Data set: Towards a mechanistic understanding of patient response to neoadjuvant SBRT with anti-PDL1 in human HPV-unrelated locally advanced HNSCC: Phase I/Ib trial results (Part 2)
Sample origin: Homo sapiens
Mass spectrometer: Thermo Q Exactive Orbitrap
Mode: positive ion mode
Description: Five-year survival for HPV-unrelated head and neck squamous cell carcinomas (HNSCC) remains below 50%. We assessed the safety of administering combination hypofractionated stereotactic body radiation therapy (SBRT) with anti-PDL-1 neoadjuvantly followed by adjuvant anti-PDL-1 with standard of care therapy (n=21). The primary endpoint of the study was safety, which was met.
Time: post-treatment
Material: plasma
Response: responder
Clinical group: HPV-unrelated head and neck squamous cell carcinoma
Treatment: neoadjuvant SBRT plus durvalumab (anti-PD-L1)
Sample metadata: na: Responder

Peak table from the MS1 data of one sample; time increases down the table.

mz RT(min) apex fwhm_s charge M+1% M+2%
158.012 0.60 2.2e5 3 - - -
156.014 0.60 2.1e5 3 - - -
515.859 0.60 2.1e5 2 - - -
263.926 0.60 2.0e5 3 - - -
244.085 0.60 1.6e5 2 - - -
588.813 0.60 1.5e5 2 - - -
115.028 0.60 1.4e5 3 - - -
377.913 0.60 1.4e5 1 - - -
389.894 0.60 1.1e5 3 - - -
177.007 0.60 9.9e4 2 - - -
181.028 0.60 5.0e5 3 - - -
147.990 0.60 4.9e5 3 - - -
140.002 0.60 4.7e5 3 - - -
259.936 0.60 4.2e5 3 - - -
97.534 0.60 4.1e5 3 - - -
168.010 0.60 4.0e5 3 - - -
82.019 0.60 3.8e5 4 - - -
104.523 0.60 3.5e5 4 - - -
186.044 0.60 3.1e5 3 - - -
426.928 0.60 3.0e5 3 - - -
526.842 0.60 3.0e5 1 - - -
300.963 0.60 2.7e5 3 - - -
93.015 0.60 2.6e5 4 - - -
101.528 0.60 2.4e5 4 - - -
231.065 0.60 2.2e5 2 - - -
89.545 0.60 1.9e5 3 - - -
111.537 0.60 1.9e5 4 - - -
217.951 0.60 1.8e5 2 - - -
106.029 0.60 1.8e5 3 - - -
320.923 0.60 1.7e5 2 - - -
126.983 0.60 1.7e5 3 - - -
80.988 0.60 1.7e5 3 - - -
236.921 0.60 1.6e5 3 - - -
155.505 0.60 1.5e5 3 - - -
70.511 0.60 1.1e5 2 - - -
548.837 0.61 5.7e5 1 - - -
213.018 0.61 5.4e5 3 - - -
532.860 0.61 5.1e5 1 - - -
91.524 0.61 4.9e5 4 - - -
396.885 0.61 4.2e5 1 - - -
284.938 0.61 3.9e5 2 - - -
278.893 0.61 3.6e5 1 - - -
453.889 0.61 3.3e5 1 - - -
180.044 0.61 3.3e5 4 - - -
81.014 0.61 3.3e5 4 - - -
177.996 0.61 3.3e5 2 - - -
318.937 0.61 3.0e5 1 - - -
300.915 0.61 2.9e5 2 - - -
115.087 0.61 2.6e5 4 - - -
72.009 0.61 2.6e5 4 - - -
143.011 0.61 2.0e5 4 - - -
91.528 0.61 1.5e5 3 - - -
157.028 0.61 1.5e5 4 - - -
158.049 0.61 1.4e5 3 - - -
117.022 0.61 1.2e5 3 - - -
92.024 0.61 1.2e5 1 - - -
223.929 0.61 9.1e4 2 - - -
157.083 0.61 1.7e5 3 - - -
130.492 0.62 5.1e5 2 - - -
758.816 0.62 4.1e5 2 - - -
606.864 0.62 3.9e5 2 - - -
826.803 0.62 3.6e5 2 - - -
674.851 0.62 3.0e5 2 - - -
742.838 0.62 2.5e5 2 - - -
224.927 0.62 1.8e5 2 - - -
878.813 0.62 1.2e5 1 - - -
93.024 0.62 1.2e5 3 - - -
222.939 0.62 1.2e5 2 - - -
88.525 0.62 1.1e5 3 - - -
478.905 0.62 8.8e4 1 - - -
304.895 0.62 4.4e5 2 - - -
261.961 0.62 4.2e5 2 - - -
307.892 0.62 2.8e5 2 - - -
292.914 0.62 2.6e5 2 - - -
894.792 0.62 2.4e5 1 - - -
730.840 0.62 2.3e5 1 - - -
816.843 0.62 2.3e5 2 - - -
129.052 0.62 2.3e5 4 - - -
662.852 0.62 2.2e5 1 - - -
118.984 0.62 2.1e5 2 - - -
372.883 0.62 1.8e5 2 - - -
182.902 0.62 1.8e5 2 - - -
154.907 0.62 1.8e5 2 - - -
443.866 0.62 1.4e5 2 - - -
952.818 0.62 1.3e5 1 - - -
644.833 0.62 1.2e5 2 - - -
374.881 0.62 1.2e5 1 - - -
375.879 0.62 1.1e5 1 - - -
767.842 0.63 5.7e5 1 - - -
733.848 0.63 5.6e5 1 - - -
631.867 0.63 5.5e5 1 - - -
612.881 0.63 5.3e5 2 - - -
801.835 0.63 5.2e5 1 - - -
680.868 0.63 4.2e5 2 - - -
151.005 0.63 3.9e5 2 - - -
597.873 0.63 3.9e5 1 - - -
968.796 0.63 3.8e5 2 - - -
748.855 0.63 3.6e5 2 - - -
139.497 0.63 2.7e5 2 - - -
903.817 0.63 2.5e5 1 - - -
440.870 0.63 2.3e5 2 - - -
306.894 0.63 2.3e5 2 - - -
576.844 0.63 1.6e5 1 - - -
741.835 0.63 1.6e5 1 - - -
632.368 0.63 1.6e5 1 - - -
508.857 0.63 1.5e5 2 - - -
239.089 0.63 1.5e5 3 - - -
712.820 0.63 1.3e5 1 - - -
167.068 0.63 9.3e4 3 - - -
786.824 0.63 5.8e5 1 - - -
270.977 0.63 5.3e5 2 - - -
676.855 0.63 5.2e5 1 - - -
835.829 0.63 5.0e5 1 - - -
744.843 0.63 4.8e5 1 - - -
635.377 0.63 4.7e5 1 - - -
669.371 0.63 4.7e5 1 - - -
778.837 0.63 4.4e5 1 - - -
642.862 0.63 4.1e5 1 - - -
854.812 0.63 3.6e5 1 - - -
173.078 0.63 3.0e5 4 - - -
601.383 0.63 3.0e5 1 - - -
259.064 0.63 2.7e5 2 - - -
812.831 0.63 2.7e5 1 - - -
516.998 0.63 2.5e5 2 - - -
449.009 0.63 2.4e5 2 - - -
245.048 0.63 2.3e5 2 - - -
381.023 0.63 2.3e5 2 - - -
395.039 0.63 2.2e5 2 - - -
700.356 0.63 1.8e5 1 - - -
268.028 0.63 1.3e5 2 - - -
406.952 0.63 1.3e5 2 - - -
181.083 0.63 9.7e4 2 - - -
161.128 0.64 4.8e5 3 - - -
336.015 0.64 2.3e5 1 - - -
263.013 0.64 1.8e5 2 - - -
192.074 0.64 1.5e5 1 - - -
258.899 0.64 1.5e5 1 - - -
195.099 0.64 8.9e4 2 - - -
761.823 0.65 4.6e5 2 - - -
105.042 0.65 4.1e5 2 - - -
188.176 0.65 2.4e5 1 - - -
189.134 0.65 1.8e5 2 - - -
306.977 0.65 1.7e5 2 - - -
193.131 0.65 1.1e5 2 - - -
186.912 0.65 1.1e5 2 - - -
285.988 0.65 3.1e5 1 - - -
444.929 0.65 7.9e4 2 - - -
222.868 0.66 5.8e5 1 - - -
210.888 0.66 5.7e5 1 - - -
98.919 0.66 4.8e5 2 - - -
316.986 0.66 4.4e5 1 - - -
104.992 0.66 4.1e5 1 - - -
121.974 0.66 2.0e5 2 - - -
656.710 0.66 2.0e5 1 - - -
118.061 0.66 5.8e5 1 - - -
177.025 0.66 5.3e5 2 - - -
308.954 0.66 5.0e5 1 - - -
148.004 0.66 5.0e5 2 - - -
137.071 0.66 4.5e5 1 - - -
152.032 0.66 4.3e5 2 - - -
504.870 0.66 3.3e5 2 - - -
155.043 0.66 3.2e5 2 - - -
260.814 0.67 5.8e5 1 - - -
436.883 0.67 5.8e5 2 - - -
364.916 0.67 5.1e5 1 - - -
142.901 0.67 4.1e5 1 - - -
192.024 0.67 4.0e5 1 - - -
270.797 0.67 3.9e5 1 - - -
205.068 0.67 3.6e5 1 - - -
88.039 0.67 1.6e5 4 - - -
126.022 0.67 3.2e5 4 - - -
79.042 0.67 3.1e5 2 - - -
176.066 0.67 1.6e5 2 - - -
85.028 0.68 2.6e5 3 - - -
298.101 0.68 2.2e5 1 - - -
171.076 0.68 1.4e5 1 - - -
276.118 0.68 4.8e5 3 - - -
267.058 0.68 4.7e5 2 - - -
659.007 0.68 4.2e5 2 - - -
179.048 0.68 3.8e5 2 - - -
548.983 0.68 3.3e5 2 - - -
117.068 0.68 2.4e5 1 - - -
253.975 0.68 1.9e5 2 - - -
427.094 0.68 1.5e5 3 - - -
214.051 0.68 1.3e5 3 - - -
103.955 0.69 5.2e5 1 - - -
88.112 0.69 4.8e5 2 - - -
104.053 0.69 4.6e5 1 - - -
229.119 0.69 4.4e5 1 - - -
241.155 0.69 4.2e5 2 - - -
153.139 0.69 4.1e5 1 - - -
248.149 0.69 3.7e5 1 - - -
194.117 0.69 3.5e5 1 - - -
87.007 0.69 3.4e5 1 - - -
134.027 0.69 3.2e5 1 - - -
122.096 0.69 3.2e5 1 - - -
178.086 0.69 2.4e5 2 - - -
192.159 0.69 2.4e5 1 - - -
258.109 0.69 2.0e5 2 - - -
435.977 0.69 1.6e5 1 - - -
634.006 0.69 5.4e5 1 - - -
308.021 0.69 5.4e5 1 - - -
171.029 0.69 4.6e5 2 - - -
96.044 0.69 4.2e5 2 - - -
133.061 0.69 3.7e5 4 - - -
125.023 0.69 3.4e5 1 - - -
467.957 0.69 3.1e5 1 - - -
181.072 0.69 2.7e5 2 - - -
111.005 0.69 2.4e5 2 - - -
633.008 0.69 2.4e5 1 - - -
142.086 0.69 2.1e5 2 - - -
298.052 0.69 1.9e5 5 - - -
651.981 0.69 1.9e5 1 - - -
218.988 0.69 1.8e5 2 - - -
103.050 0.69 1.3e5 6 - - -
315.080 0.70 5.7e5 2 - - -
433.978 0.70 4.1e5 2 - - -
132.987 0.70 3.5e5 3 - - -
763.827 0.70 3.4e5 1 - - -
469.999 0.70 3.3e5 2 - - -
328.983 0.70 3.3e5 2 - - -
455.960 0.70 3.2e5 2 - - -
415.964 0.70 3.1e5 2 - - -
637.017 0.70 2.9e5 2 - - -
149.060 0.70 2.9e5 2 - - -
743.855 0.70 2.7e5 1 - - -
652.989 0.70 2.3e5 2 - - -
459.953 0.70 2.3e5 1 - - -
195.123 0.70 2.2e5 2 - - -
451.989 0.70 2.1e5 2 - - -
263.012 0.70 2.1e5 3 - - -
623.028 0.70 2.1e5 2 - - -
305.967 0.70 2.0e5 2 - - -
741.010 0.70 1.9e5 2 - - -
891.978 0.70 1.8e5 2 - - -
361.112 0.70 1.5e5 2 - - -
140.011 0.70 1.3e5 5 - - -
154.123 0.70 5.3e5 3 - - -
212.143 0.70 5.1e5 71 - - -
703.824 0.70 5.1e5 2 - - -
818.865 0.70 4.3e5 2 - - -
423.007 0.70 3.6e5 2 - - -
676.972 0.70 3.0e5 2 - - -
430.015 0.70 3.0e5 2 - - -
185.081 0.70 3.0e5 1 - - -
217.104 0.70 2.9e5 3 - - -
431.000 0.70 2.8e5 6 - - -
689.808 0.70 2.8e5 2 - - -
278.024 0.70 2.7e5 4 - - -
239.148 0.70 2.7e5 2 - - -
460.961 0.70 2.6e5 2 - - -
261.130 0.70 2.5e5 1 - - -
173.078 0.70 2.2e5 2 - - -
869.996 0.70 2.2e5 2 - - -
495.931 0.70 2.2e5 1 - - -
527.001 0.70 2.0e5 2 - - -
719.819 0.70 1.8e5 1 - - -
275.110 0.70 1.5e5 1 - - -
785.903 0.71 4.5e5 2 1 23 -
673.850 0.71 4.4e5 4 - - -
135.003 0.71 3.9e5 1 - - -
301.141 0.71 2.4e5 3 - - -
246.170 0.71 1.0e5 2 - - -
185.128 0.71 1.0e5 3 - - -
417.061 0.71 4.8e5 2 - - -
439.043 0.71 4.7e5 2 - - -
167.013 0.71 4.2e5 3 - - -
872.749 0.71 3.1e5 3 - - -
125.986 0.71 2.7e5 2 - - -
307.910 0.71 2.7e5 7 - - -
348.936 0.71 2.4e5 7 - - -
227.079 0.71 1.9e5 3 - - -
90.977 0.71 1.8e5 1 - - -
356.957 0.71 1.8e5 2 - - -
151.035 0.71 1.6e5 3 - - -
139.018 0.71 1.4e5 7 - - -
308.908 0.71 1.4e5 5 - - -
123.040 0.71 1.4e5 7 - - -
274.954 0.71 1.4e5 2 - - -
112.519 0.71 1.3e5 3 - - -
309.907 0.71 1.2e5 2 - - -
97.991 0.71 1.2e5 7 - - -
82.945 0.72 5.7e5 2 - - -
316.938 0.72 5.6e5 2 - - -
262.997 0.72 3.4e5 11 - - -
142.948 0.72 3.1e5 2 - - -
215.983 0.72 2.3e5 6 - - -
716.699 0.72 2.3e5 2 - - -
261.010 0.72 2.2e5 2 - - -
191.040 0.72 2.0e5 1 - - -
318.935 0.72 1.8e5 2 - - -
164.930 0.72 1.7e5 2 - - -
816.822 0.72 1.7e5 2 - - -
210.009 0.72 1.7e5 9 - - -
281.008 0.72 1.3e5 10 - - -
213.982 0.72 1.2e5 6 - - -
140.903 0.72 1.1e5 1 - - -
328.894 0.72 1.1e5 2 - - -
304.912 0.72 9.7e4 5 - - -
674.713 0.72 8.6e4 2 - - -
233.913 0.72 8.2e4 4 - - -
718.698 0.72 7.7e4 2 - - -
306.912 0.73 2.2e5 5 - - -
122.547 0.73 2.1e5 1 - - -
138.906 0.73 2.0e5 1 - - -
176.953 0.73 1.9e5 7 - - -
132.531 0.73 1.7e5 3 - - -
124.897 0.73 1.3e5 1 - - -
191.017 0.73 1.1e5 1 - - -
304.024 0.73 9.1e4 7 - - -
189.928 0.73 8.2e4 6 - - -
110.522 0.73 7.8e4 3 - - -
187.931 0.73 1.3e5 5 - - -
156.984 0.73 8.2e4 3 - - -
170.039 0.73 7.4e4 1 - - -
674.808 0.74 5.3e5 4 1 19 -
97.076 0.74 1.6e5 8 - - -
539.868 0.74 1.0e5 4 - - -
124.087 0.74 5.9e4 2 - - -
167.047 0.74 8.4e4 3 - - -
674.834 0.75 4.4e5 2 1 21 -
712.752 0.75 2.0e5 3 - - -
677.785 0.75 1.5e5 4 - - -
336.944 0.75 1.4e5 4 - - -
171.100 0.75 1.2e5 42 - - -
367.892 0.75 8.4e4 2 - - -
240.008 0.75 7.6e4 6 - - -
488.880 0.75 6.6e4 2 - - -
376.878 0.75 6.2e4 3 - - -
747.698 0.75 5.6e4 2 - - -
177.952 0.75 4.2e5 8 - - -
763.828 0.75 3.0e5 2 - - -
318.956 0.75 1.9e5 3 - - -
863.721 0.75 1.4e5 4 1 52 -
862.723 0.75 1.4e5 3 - - -
377.377 0.75 1.3e5 3 - - -
192.053 0.75 1.2e5 2 - - -
835.059 0.75 1.0e5 5 - - -
762.672 0.75 7.9e4 3 - - -
527.002 0.75 7.4e4 4 - - -
293.044 0.75 7.1e4 2 - - -
148.043 0.75 6.4e4 2 - - -
75.044 0.75 5.8e4 7 - - -
444.852 0.75 5.0e4 4 - - -
898.697 0.75 4.9e4 2 - - -
108.023 0.76 1.9e5 10 - - -
748.698 0.76 1.5e5 4 1 44 48
217.979 0.76 1.3e5 6 - - -
313.034 0.76 1.3e5 7 - - -
717.700 0.76 1.0e5 5 - - -
228.958 0.76 9.7e4 5 - - -
760.675 0.76 9.0e4 4 - - -
123.532 0.76 8.7e4 4 - - -
193.965 0.76 8.0e4 9 - - -
707.669 0.76 7.6e4 3 - - -
844.752 0.76 7.3e4 2 - - -
75.080 0.76 6.8e4 2 - - -
202.107 0.76 6.5e4 2 - - -
318.013 0.76 5.1e4 3 - - -
218.978 0.76 2.8e5 8 - - -
181.014 0.76 2.6e5 8 - - -
99.531 0.76 1.7e5 9 - - -
169.006 0.76 1.5e5 8 - - -
295.024 0.76 1.1e5 6 - - -
236.957 0.76 6.5e4 8 - - -
138.995 0.76 5.2e4 6 - - -
97.514 0.76 4.1e4 2 - - -
237.955 0.77 1.2e5 8 - - -
687.829 0.77 2.3e5 5 - - -
141.989 0.77 7.8e4 8 - - -
249.018 0.77 7.0e4 7 - - -
131.930 0.77 6.7e4 7 - - -
309.907 0.77 6.7e4 4 - - -
645.818 0.77 6.3e4 7 - - -
172.956 0.78 4.5e5 8 - - -
131.534 0.78 3.7e5 8 - - -
272.007 0.78 2.2e5 9 - - -
281.922 0.78 2.1e5 10 - - -
107.019 0.78 1.8e5 8 - - -
322.949 0.78 1.4e5 9 - - -
623.026 0.78 1.2e5 4 - - -
282.930 0.78 1.1e5 6 - - -
183.010 0.78 1.1e5 8 - - -
174.953 0.78 1.1e5 6 - - -
84.057 0.78 9.9e4 4 - - -
381.986 0.78 8.9e4 7 - - -
166.954 0.78 8.4e4 7 - - -
109.022 0.78 8.1e4 6 - - -
207.981 0.78 7.2e4 7 - - -
672.830 0.78 6.6e4 5 - - -
232.953 0.78 6.2e4 2 - - -
292.979 0.78 5.8e4 5 - - -
645.009 0.78 5.2e4 2 - - -
231.994 0.78 5.1e4 4 - - -
153.993 0.78 4.3e4 3 - - -
150.058 0.79 5.6e5 2 - - -
137.046 0.79 4.8e5 2 - - -
655.988 0.79 4.0e5 5 1 44 13
423.007 0.79 2.8e5 6 - - -
460.962 0.79 2.7e5 5 - - -
